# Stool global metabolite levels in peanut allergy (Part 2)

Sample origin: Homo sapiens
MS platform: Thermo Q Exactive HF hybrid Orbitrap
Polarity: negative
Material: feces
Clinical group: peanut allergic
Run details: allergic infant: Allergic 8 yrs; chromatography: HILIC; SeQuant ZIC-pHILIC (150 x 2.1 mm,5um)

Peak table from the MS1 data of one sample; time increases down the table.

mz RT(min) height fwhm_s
261.0615 11.14 6.4e4 26
184.0608 11.14 6.1e4 19
262.0390 11.14 5.0e4 38
89.0384 11.14 4.7e4 20
103.9980 11.14 4.7e4 12
299.1499 11.14 4.4e4 20
237.1240 11.14 4.1e4 6
228.0511 11.16 2.5e5 16
276.1087 11.16 1.6e5 18
197.0561 11.16 1.2e5 17
207.0328 11.16 1.2e5 15
345.1560 11.16 9.5e4 7
113.0235 11.16 9.4e4 12
262.0931 11.16 8.5e4 43
185.0450 11.16 7.5e4 33
207.0504 11.16 6.4e4 12
131.0456 11.16 5.2e4 7
91.0388 11.16 5.2e4 18
148.0430 11.16 5.1e4 32
329.1600 11.16 4.6e4 14
225.0512 11.16 4.0e4 15
203.0555 11.19 2.5e5 30
232.0823 11.19 1.8e5 37
229.0824 11.19 7.9e4 12
257.0776 11.19 7.5e4 22
92.0464 11.19 7.1e4 8
143.0343 11.19 7.0e4 17
125.0348 11.19 5.0e4 25
317.0985 11.19 4.5e4 14
259.0934 11.19 4.5e4 20
274.1045 11.19 4.5e4 28
103.0391 11.19 4.1e4 10
239.0557 11.19 4.0e4 25
177.0220 11.21 2.2e5 17
149.0598 11.21 1.5e5 15
136.0396 11.21 1.5e5 15
314.0873 11.21 1.1e5 14
115.0392 11.21 1.0e5 22
209.0661 11.21 9.4e4 14
233.1027 11.21 8.1e4 14
